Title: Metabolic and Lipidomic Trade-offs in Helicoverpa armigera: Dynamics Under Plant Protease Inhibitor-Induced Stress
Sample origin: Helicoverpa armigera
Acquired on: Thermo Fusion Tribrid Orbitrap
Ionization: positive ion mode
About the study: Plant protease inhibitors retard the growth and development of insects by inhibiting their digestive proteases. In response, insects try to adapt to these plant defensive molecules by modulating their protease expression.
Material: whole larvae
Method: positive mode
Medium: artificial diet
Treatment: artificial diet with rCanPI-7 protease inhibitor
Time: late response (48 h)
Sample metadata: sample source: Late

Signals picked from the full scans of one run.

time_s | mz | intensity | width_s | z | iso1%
578 | 600.4357 | 5.0e5 | 11 | 2 | 44
578 | 743.0280 | 4.9e5 | 13 | - | -
578 | 777.5472 | 4.7e5 | 15 | 2 | 118
578 | 945.6538 | 4.4e5 | 13 | 2 | 80
578 | 787.0543 | 3.8e5 | 19 | - | -
578 | 565.4147 | 3.7e5 | 11 | 2 | 51
578 | 464.1399 | 3.6e5 | 187 | - | -
578 | 578.4219 | 3.4e5 | 11 | 2 | 114
578 | 622.5004 | 3.3e5 | 30 | - | -
578 | 1112.7964 | 2.9e5 | 13 | 1 | 77
578 | 533.4530 | 2.6e5 | 15 | 1 | 50
578 | 573.4842 | 2.5e5 | 11 | - | -
578 | 1152.7275 | 2.3e5 | 11 | - | -
578 | 566.4176 | 2.2e5 | 11 | - | -
578 | 771.5119 | 2.2e5 | 15 | - | -
578 | 412.4121 | 2.2e5 | 15 | - | -
578 | 545.4139 | 2.1e5 | 9 | - | -
578 | 785.5392 | 1.9e5 | 11 | - | -
578 | 620.4903 | 1.9e5 | 9 | - | -
578 | 745.4972 | 1.8e5 | 11 | - | -
578 | 669.4452 | 1.7e5 | 15 | - | -
578 | 423.2718 | 1.7e5 | 11 | - | -
578 | 530.3440 | 1.6e5 | 39 | - | -
578 | 689.4716 | 1.6e5 | 6 | - | -
578 | 799.3929 | 1.5e5 | 15 | - | -
580 | 712.4865 | 1.0e6 | 20 | 1 | 46
580 | 1068.7703 | 6.3e5 | 11 | 1 | 49
580 | 1138.7489 | 5.7e5 | 13 | 1 | 112
580 | 756.0356 | 4.2e5 | 15 | - | -
580 | 733.5055 | 4.1e5 | 13 | - | -
580 | 784.5073 | 3.9e5 | 26 | - | -
580 | 818.5858 | 3.4e5 | 17 | 1 | 54
580 | 707.4893 | 2.3e5 | 11 | - | -
580 | 603.4557 | 2.3e5 | 26 | - | -
580 | 1138.8114 | 1.8e5 | 13 | 1 | 64
581 | 512.4720 | 1.3e6 | 13 | 1 | 36
581 | 513.4805 | 1.0e6 | 13 | - | -
581 | 762.5021 | 7.4e5 | 13 | 1 | 50
581 | 923.6404 | 5.7e5 | 15 | 2 | 100
581 | 720.5136 | 4.3e5 | 13 | 2 | 95
581 | 543.4014 | 2.5e5 | 11 | - | -
581 | 1045.9752 | 2.2e5 | 7 | - | -
581 | 786.5957 | 1.0e5 | 17 | - | -
581 | 445.2852 | 9.5e4 | 45 | - | -
581 | 734.4686 | 8.6e4 | 13 | - | -
581 | 429.0857 | 7.7e4 | 28 | - | -
583 | 512.5361 | 5.2e5 | 18 | - | -
583 | 512.5423 | 3.0e5 | 11 | - | -
583 | 521.3924 | 2.3e5 | 9 | - | -
583 | 947.1592 | 7.4e4 | 15 | - | -
583 | 599.3760 | 6.7e4 | 43 | - | -
585 | 657.5031 | 6.3e5 | 13 | - | -
585 | 516.4366 | 5.7e5 | 11 | 1 | 28
585 | 901.6272 | 5.7e5 | 11 | 2 | 92
585 | 608.4844 | 5.7e5 | 9 | 1 | 33
585 | 698.5007 | 3.5e5 | 21 | 2 | 66
585 | 613.4400 | 3.5e5 | 13 | 1 | 44
585 | 1094.7856 | 3.4e5 | 13 | 1 | 68
585 | 733.5209 | 2.8e5 | 17 | 2 | 83
585 | 628.4962 | 9.1e4 | 9 | - | -
587 | 826.5303 | 9.7e5 | 9 | 1 | 50
587 | 699.5394 | 6.2e5 | 19 | 1 | 47
587 | 1024.7441 | 5.2e5 | 13 | 1 | 50
587 | 720.5355 | 4.2e5 | 13 | 1 | 54
587 | 822.5565 | 3.6e5 | 13 | 1 | 61
587 | 573.4451 | 3.2e5 | 19 | 1 | 46
587 | 619.4871 | 2.4e5 | 13 | - | -
587 | 725.4909 | 2.3e5 | 7 | - | -
587 | 366.3703 | 1.8e5 | 7 | - | -
587 | 746.5521 | 1.6e5 | 21 | 1 | 75
587 | 710.5705 | 1.3e5 | 15 | - | -
587 | 784.5803 | 1.2e5 | 22 | - | -
589 | 597.4449 | 1.3e6 | 15 | 1 | 48
589 | 782.4649 | 1.1e6 | 11 | 1 | 48
589 | 656.4901 | 7.8e5 | 9 | - | -
589 | 942.8422 | 5.6e5 | 7 | 1 | 67
589 | 677.5279 | 4.6e5 | 7 | - | -
589 | 427.3752 | 4.3e5 | 15 | 1 | 36
589 | 850.4519 | 3.8e5 | 7 | 1 | 39
589 | 475.3859 | 3.6e5 | 7 | - | -
589 | 620.5210 | 2.5e5 | 11 | - | -
589 | 476.4060 | 2.2e5 | 9 | - | -
589 | 731.5498 | 2.1e5 | 15 | - | -
589 | 619.5004 | 1.7e5 | 13 | - | -
589 | 444.4015 | 1.6e5 | 13 | - | -
589 | 751.5037 | 1.4e5 | 9 | - | -
591 | 447.3437 | 1.2e6 | 21 | 1 | 25
591 | 538.5158 | 1.0e6 | 23 | 1 | 39
591 | 879.6142 | 7.2e5 | 17 | 2 | 80
591 | 469.3253 | 5.2e5 | 13 | 1 | 31
591 | 716.5183 | 4.4e5 | 26 | 1 | 50
591 | 700.5145 | 3.3e5 | 9 | 1 | 46
591 | 804.6063 | 2.9e5 | 10 | - | -
591 | 676.4880 | 2.8e5 | 13 | 2 | 78
591 | 772.5444 | 2.1e5 | 21 | - | -
591 | 566.4740 | 2.1e5 | 34 | - | -
591 | 565.4784 | 1.9e5 | 19 | - | -
591 | 597.4836 | 1.8e5 | 11 | - | -
591 | 734.5266 | 1.8e5 | 9 | - | -
591 | 672.5725 | 1.8e5 | 13 | - | -
591 | 475.3748 | 1.7e5 | 10 | - | -
591 | 549.4477 | 1.7e5 | 15 | - | -
591 | 654.9758 | 1.6e5 | 13 | 2 | 116
591 | 604.4592 | 1.2e5 | 22 | - | -
591 | 340.3548 | 1.0e5 | 19 | - | -
591 | 556.4377 | 9.3e4 | 13 | - | -
593 | 780.6036 | 7.5e5 | 10 | 1 | 56
593 | 791.5392 | 5.3e5 | 8 | 2 | 133
593 | 1050.7592 | 4.3e5 | 11 | 1 | 62
593 | 598.5000 | 3.2e5 | 13 | - | -
593 | 774.1222 | 2.3e5 | 10 | - | -
593 | 445.2849 | 2.3e5 | 8 | - | -
593 | 202.0762 | 1.8e5 | 8 | - | -
593 | 764.5532 | 1.7e5 | 10 | - | -
593 | 711.5082 | 1.4e5 | 19 | 2 | 140
593 | 729.5480 | 1.3e5 | 15 | - | -
593 | 661.5102 | 1.3e5 | 32 | - | -
593 | 538.4434 | 1.2e5 | 13 | - | -
593 | 256.2616 | 1.2e5 | 19 | - | -
593 | 490.4219 | 1.0e5 | 30 | - | -
594 | 781.5084 | 1.1e6 | 10 | 1 | 23
594 | 857.6014 | 9.8e5 | 11 | 2 | 83
594 | 750.0252 | 9.1e5 | 8 | 2 | 51
594 | 835.5269 | 5.4e5 | 15 | 1 | 52
594 | 639.5262 | 4.2e5 | 11 | - | -
594 | 277.2142 | 3.9e5 | 38 | 1 | 19
594 | 645.4923 | 3.3e5 | 15 | 1 | 41
594 | 614.5317 | 3.1e5 | 26 | - | -
594 | 446.1162 | 3.0e5 | 113 | - | -
594 | 1182.7731 | 2.9e5 | 8 | - | -
594 | 1140.2981 | 2.9e5 | 8 | - | -
594 | 857.5085 | 2.9e5 | 10 | - | -
594 | 1192.3017 | 2.9e5 | 10 | 2 | 159
594 | 496.5053 | 2.8e5 | 15 | - | -
594 | 725.5542 | 1.8e5 | 15 | - | -
594 | 680.4757 | 1.7e5 | 26 | - | -
594 | 1006.4919 | 1.5e5 | 21 | - | -
594 | 511.3247 | 1.4e5 | 15 | - | -
594 | 393.4061 | 1.2e5 | 13 | - | -
594 | 296.2277 | 1.2e5 | 24 | - | -
596 | 665.5421 | 9.9e5 | 32 | - | -
596 | 818.5046 | 9.5e5 | 13 | 1 | 53
596 | 980.7181 | 4.9e5 | 13 | 1 | 42
596 | 1181.8117 | 4.7e5 | 8 | - | -
596 | 780.6158 | 3.7e5 | 13 | - | -
596 | 765.5069 | 3.1e5 | 11 | 1 | 40
596 | 860.4888 | 3.0e5 | 15 | 1 | 57
596 | 830.5653 | 2.5e5 | 13 | 1 | 37
596 | 678.5014 | 2.2e5 | 11 | - | -
596 | 760.5432 | 1.8e5 | 30 | - | -
598 | 409.4011 | 1.4e6 | 17 | 1 | 38
598 | 835.5886 | 6.8e5 | 19 | 2 | 105
598 | 824.5875 | 5.0e5 | 13 | 1 | 56
598 | 426.4276 | 3.5e5 | 15 | - | -
598 | 938.5039 | 2.8e5 | 15 | 1 | 73
598 | 625.5192 | 2.5e5 | 34 | - | -
598 | 620.4843 | 2.0e5 | 8 | - | -
598 | 844.4357 | 1.8e5 | 10 | - | -
598 | 553.3861 | 1.3e5 | 13 | - | -
600 | 662.4712 | 1.8e5 | 13 | - | -
600 | 761.5461 | 1.6e5 | 23 | - | -
600 | 1010.7642 | 1.0e5 | 11 | - | -
600 | 1181.7496 | 7.3e4 | 8 | - | -
602 | 675.5043 | 1.4e6 | 13 | 1 | 36
602 | 776.5757 | 7.0e5 | 19 | 1 | 46
602 | 531.4044 | 6.4e5 | 15 | 1 | 34
602 | 936.6927 | 3.2e5 | 11 | 1 | 67
602 | 1006.7335 | 2.8e5 | 13 | 1 | 71
602 | 512.4780 | 2.7e5 | 9 | - | -
602 | 940.7238 | 1.8e5 | 9 | 1 | 58
602 | 391.2816 | 1.5e5 | 25 | - | -
602 | 757.5974 | 9.7e4 | 11 | - | -
602 | 418.4013 | 8.3e4 | 9 | - | -
602 | 923.4986 | 7.8e4 | 19 | - | -
602 | 261.2194 | 7.2e4 | 19 | - | -
602 | 429.0858 | 6.7e4 | 17 | - | -
604 | 535.4685 | 1.1e6 | 28 | 1 | 39
604 | 407.2876 | 1.0e6 | 19 | 1 | 27
604 | 902.5698 | 7.7e5 | 15 | 1 | 47
604 | 700.4869 | 6.9e5 | 17 | 1 | 38
604 | 813.5758 | 5.3e5 | 21 | 2 | 116
604 | 705.5496 | 3.9e5 | 21 | 1 | 45
604 | 726.5016 | 3.4e5 | 19 | 1 | 48
604 | 608.4614 | 2.0e5 | 19 | 1 | 42
604 | 982.1841 | 1.8e5 | 13 | - | -
604 | 822.5807 | 1.4e5 | 13 | 2 | 69
604 | 337.2713 | 1.2e5 | 23 | - | -
604 | 697.4855 | 1.1e5 | 7 | - | -
604 | 1003.6948 | 9.8e4 | 11 | 2 | 142
604 | 634.5368 | 7.5e4 | 13 | - | -
606 | 528.4952 | 6.5e5 | 17 | 1 | 35
606 | 570.5056 | 5.4e5 | 21 | 1 | 36
606 | 617.5107 | 5.3e5 | 17 | 1 | 49
606 | 484.4691 | 1.1e5 | 24 | - | -
606 | 885.5435 | 1.1e5 | 8 | - | -
606 | 907.5260 | 8.9e4 | 8 | - | -
606 | 871.1103 | 7.4e4 | 9 | - | -
608 | 688.4868 | 1.5e6 | 17 | 1 | 40
608 | 553.4791 | 8.3e5 | 15 | 1 | 35
608 | 575.4996 | 7.0e5 | 17 | 1 | 40
608 | 747.5124 | 6.6e5 | 17 | 1 | 46
608 | 959.6693 | 3.0e5 | 17 | 2 | 108
608 | 589.4789 | 3.0e5 | 19 | 1 | 44
608 | 623.4580 | 2.2e5 | 19 | 1 | 54
608 | 635.5091 | 2.2e5 | 17 | 1 | 44
608 | 962.7078 | 2.0e5 | 13 | 1 | 56
608 | 709.5214 | 2.0e5 | 23 | 1 | 52
608 | 760.5071 | 1.9e5 | 21 | 1 | 41
608 | 791.4767 | 1.6e5 | 13 | 1 | 49
608 | 801.0689 | 1.3e5 | 15 | - | -
608 | 807.5192 | 1.3e5 | 19 | - | -
608 | 445.3316 | 9.5e4 | 15 | - | -
608 | 875.5061 | 8.3e4 | 11 | - | -
610 | 615.4944 | 9.6e5 | 17 | 1 | 43
610 | 279.2298 | 8.2e5 | 36 | 1 | 17
610 | 739.5313 | 8.2e5 | 17 | 1 | 39
610 | 704.5180 | 7.9e5 | 24 | 1 | 42
610 | 794.5726 | 7.0e5 | 13 | 1 | 52
610 | 624.5159 | 5.3e5 | 38 | - | -
610 | 799.5279 | 5.3e5 | 13 | 1 | 50
610 | 607.4893 | 4.6e5 | 19 | 1 | 40
610 | 769.4948 | 4.3e5 | 15 | 1 | 37
610 | 671.4605 | 4.2e5 | 15 | 1 | 52
610 | 892.6668 | 2.4e5 | 13 | 1 | 42
610 | 981.6815 | 1.5e5 | 15 | - | -
610 | 896.6975 | 1.2e5 | 11 | - | -
610 | 710.4686 | 1.1e5 | 15 | 1 | 46
610 | 462.3579 | 9.7e4 | 17 | - | -
610 | 966.7396 | 8.6e4 | 9 | - | -
610 | 654.5523 | 8.4e4 | 8 | - | -
610 | 691.4450 | 7.1e4 | 13 | - | -
612 | 790.5543 | 7.0e5 | 17 | - | -
612 | 791.5613 | 6.2e5 | 19 | 2 | 70
612 | 692.5636 | 6.0e5 | 38 | - | -
612 | 297.2402 | 4.4e5 | 36 | 1 | 22
612 | 861.5431 | 3.9e5 | 15 | 1 | 57
612 | 883.5250 | 3.7e5 | 15 | 1 | 45
612 | 779.0570 | 1.7e5 | 11 | - | -
612 | 905.5072 | 1.1e5 | 19 | - | -
612 | 353.2661 | 9.9e4 | 15 | - | -
612 | 747.5964 | 9.2e4 | 13 | - | -
612 | 771.5326 | 7.3e4 | 11 | - | -
612 | 496.4171 | 6.8e4 | 17 | - | -
613 | 633.5048 | 1.1e6 | 17 | 1 | 45
613 | 696.5364 | 9.4e5 | 17 | 1 | 43
613 | 786.5223 | 8.5e5 | 20 | 1 | 42
613 | 937.6561 | 3.6e5 | 11 | 2 | 115
613 | 736.5286 | 3.6e5 | 13 | 1 | 45
613 | 429.3698 | 2.8e5 | 21 | 1 | 35
613 | 623.5316 | 1.8e5 | 15 | 1 | 40
613 | 758.5285 | 1.2e5 | 9 | - | -
613 | 808.5047 | 1.1e5 | 11 | - | -
613 | 778.5553 | 9.6e4 | 9 | - | -
613 | 698.4932 | 7.3e4 | 9 | - | -
615 | 657.5042 | 8.0e5 | 19 | 1 | 54
615 | 770.0514 | 3.6e5 | 15 | 1 | 20
615 | 630.4744 | 2.3e5 | 34 | - | -
615 | 564.5315 | 2.0e5 | 21 | 1 | 51
615 | 624.5512 | 1.8e5 | 15 | 1 | 28
615 | 617.4717 | 1.3e5 | 15 | - | -
615 | 787.5530 | 1.2e5 | 9 | - | -
615 | 918.6816 | 1.1e5 | 8 | - | -
615 | 579.4304 | 1.0e5 | 8 | - | -
615 | 730.5658 | 1.0e5 | 9 | - | -
615 | 796.5444 | 9.9e4 | 9 | - | -
615 | 284.3291 | 9.7e4 | 25 | - | -
615 | 621.5245 | 8.8e4 | 8 | - | -
615 | 588.4950 | 8.0e4 | 11 | - | -
617 | 915.6433 | 6.0e5 | 13 | 2 | 91
617 | 722.5076 | 4.7e5 | 13 | 1 | 36
617 | 790.5309 | 4.0e5 | 15 | - | -
617 | 747.5363 | 3.2e5 | 11 | 2 | 67
617 | 820.5020 | 2.6e5 | 8 | - | -
617 | 866.5692 | 2.4e5 | 11 | - | -
617 | 582.5042 | 1.6e5 | 15 | - | -
617 | 339.2869 | 8.6e4 | 24 | - | -
617 | 629.5506 | 7.4e4 | 8 | - | -
619 | 613.4763 | 7.8e5 | 8 | 1 | 54
619 | 530.4512 | 3.4e5 | 6 | - | -
619 | 636.5519 | 1.5e5 | 9 | - | -
619 | 617.4502 | 1.4e5 | 15 | - | -
621 | 591.4944 | 1.5e6 | 9 | - | -
621 | 647.5085 | 1.3e6 | 18 | - | -
621 | 764.5177 | 1.0e6 | 13 | 1 | 69
621 | 743.5649 | 9.6e5 | 11 | 1 | 59
621 | 573.4841 | 8.3e5 | 9 | - | -
621 | 490.4587 | 8.1e5 | 13 | - | -
621 | 894.1314 | 5.4e5 | 9 | 2 | 60
621 | 600.5159 | 3.9e5 | 15 | - | -
621 | 681.4902 | 3.4e5 | 8 | - | -
621 | 654.5635 | 2.4e5 | 9 | - | -
621 | 311.2557 | 2.1e5 | 11 | - | -
621 | 725.5241 | 2.1e5 | 7 | 2 | 73
621 | 520.3360 | 1.2e5 | 13 | - | -
623 | 568.4917 | 1.1e6 | 18 | 1 | 49
623 | 832.5793 | 7.1e5 | 11 | - | -
623 | 606.5051 | 4.0e5 | 13 | - | -
623 | 872.6210 | 2.4e5 | 6 | - | -
626 | 551.4647 | 1.0e6 | 12 | - | -
626 | 585.5629 | 1.0e6 | 10 | - | -
626 | 677.5197 | 9.5e5 | 9 | - | -
626 | 578.4838 | 7.8e5 | 17 | - | -
626 | 718.5366 | 7.2e5 | 24 | - | -
628 | 202.0770 | 1.2e6 | 9 | - | -
628 | 871.6201 | 6.4e5 | 10 | - | -
628 | 203.0850 | 4.7e5 | 10 | - | -
630 | 789.1020 | 1.5e6 | 12 | - | -
630 | 776.1201 | 1.4e6 | 12 | - | -
633 | 295.2255 | 5.5e5 | 21 | - | -
635 | 702.5068 | 1.5e6 | 19 | - | -
635 | 277.2158 | 3.1e5 | 24 | - | -
637 | 787.5837 | 6.5e5 | 22 | - | -
637 | 463.1461 | 4.9e5 | 33 | - | -
638 | 783.6269 | 1.2e6 | 17 | - | -
638 | 710.5578 | 5.8e5 | 10 | - | -
638 | 1186.3481 | 4.4e5 | 19 | - | -
638 | 1182.3238 | 3.8e5 | 17 | - | -
638 | 570.5092 | 3.5e5 | 19 | - | -
640 | 1155.3286 | 6.3e5 | 17 | - | -
640 | 795.0669 | 4.3e5 | 16 | - | -
640 | 537.4878 | 2.6e5 | 17 | - | -
642 | 766.5581 | 1.3e6 | 16 | 1 | 58
642 | 1196.3351 | 1.3e6 | 22 | - | -
642 | 1174.3084 | 5.2e5 | 16 | - | -
642 | 1171.8343 | 4.6e5 | 10 | - | -
642 | 806.0849 | 4.5e5 | 14 | - | -
642 | 618.5167 | 4.1e5 | 14 | - | -
642 | 782.7095 | 3.3e5 | 17 | - | -
643 | 603.5343 | 8.3e5 | 17 | - | -
643 | 577.5189 | 6.0e5 | 12 | - | -
643 | 1183.3281 | 4.8e5 | 10 | - | -
645 | 683.5101 | 1.3e6 | 12 | 1 | 38
645 | 749.5306 | 5.5e5 | 14 | - | -
647 | 727.5749 | 1.4e6 | 31 | 1 | 42
647 | 723.5404 | 1.3e6 | 17 | 1 | 34
647 | 612.5925 | 1.3e6 | 12 | 1 | 32
647 | 1195.3309 | 1.3e6 | 26 | - | -
647 | 1199.7738 | 8.7e5 | 14 | - | -
647 | 826.6053 | 7.9e5 | 27 | 1 | 55
647 | 617.5145 | 7.4e5 | 16 | - | -
647 | 885.5453 | 6.3e5 | 17 | - | -
647 | 691.5395 | 4.6e5 | 14 | - | -
647 | 554.4776 | 4.2e5 | 7 | - | -
647 | 520.5082 | 3.9e5 | 7 | - | -
647 | 407.2901 | 3.1e5 | 14 | - | -
649 | 820.5261 | 1.5e6 | 16 | 1 | 61
649 | 606.5091 | 1.4e6 | 16 | - | -
649 | 492.4774 | 1.4e6 | 12 | 1 | 27
649 | 801.5472 | 8.5e5 | 9 | - | -
649 | 532.4698 | 7.5e5 | 10 | - | -
649 | 562.5171 | 5.8e5 | 7 | - | -
649 | 748.5279 | 5.5e5 | 10 | - | -
649 | 698.5129 | 5.1e5 | 11 | 1 | 53
649 | 631.4904 | 5.0e5 | 9 | - | -
649 | 485.2896 | 3.5e5 | 31 | - | -
649 | 552.4709 | 2.0e5 | 9 | - | -
649 | 384.3469 | 1.7e5 | 10 | - | -
650 | 577.4826 | 1.3e6 | 9 | - | -
650 | 563.5031 | 1.3e6 | 16 | 1 | 35
650 | 574.4804 | 1.3e6 | 9 | 1 | 34
650 | 540.5593 | 1.2e6 | 11 | - | -
650 | 792.5737 | 9.7e5 | 12 | - | -
650 | 721.5864 | 9.5e5 | 10 | 1 | 60
650 | 673.5287 | 8.7e5 | 14 | - | -
650 | 700.5717 | 7.8e5 | 11 | - | -
650 | 599.4644 | 7.5e5 | 7 | 1 | 46
650 | 369.3511 | 6.2e5 | 12 | - | -
650 | 504.4774 | 6.1e5 | 12 | - | -
650 | 691.5755 | 5.4e5 | 16 | - | -
650 | 635.5242 | 4.7e5 | 17 | 1 | 56
650 | 692.5781 | 4.5e5 | 11 | 1 | 63
650 | 533.4732 | 4.3e5 | 7 | - | -
650 | 907.6499 | 3.8e5 | 14 | - | -
652 | 608.5244 | 8.0e5 | 10 | 1 | 37
652 | 581.5139 | 6.8e5 | 21 | - | -
652 | 598.5407 | 5.8e5 | 12 | - | -
652 | 567.4985 | 4.4e5 | 12 | - | -
652 | 549.4877 | 4.1e5 | 7 | - | -
652 | 589.4818 | 2.6e5 | 10 | - | -
654 | 716.4852 | 1.5e6 | 10 | - | -
654 | 760.4863 | 7.6e5 | 7 | - | -
654 | 584.5248 | 3.1e5 | 21 | - | -
654 | 297.2421 | 2.0e5 | 16 | - | -
656 | 703.6114 | 1.4e6 | 12 | 1 | 44
656 | 804.6120 | 1.3e6 | 14 | 1 | 32
656 | 706.5385 | 1.2e6 | 15 | 1 | 47
656 | 427.2512 | 4.6e5 | 16 | - | -
656 | 587.3432 | 3.1e5 | 9 | - | -
656 | 764.5648 | 2.7e5 | 9 | - | -
656 | 615.4958 | 1.7e5 | 10 | - | -
657 | 742.5781 | 1.0e6 | 10 | - | -
657 | 604.3695 | 3.7e5 | 10 | - | -
657 | 731.5955 | 3.1e5 | 10 | - | -
661 | 593.5138 | 1.3e6 | 14 | - | -
661 | 754.5356 | 6.1e5 | 10 | - | -
661 | 750.5434 | 5.8e5 | 17 | - | -
661 | 863.6246 | 3.1e5 | 7 | 2 | 101
661 | 556.5297 | 2.9e5 | 12 | - | -
663 | 766.5758 | 4.4e5 | 12 | - | -
663 | 726.5784 | 3.8e5 | 12 | - | -
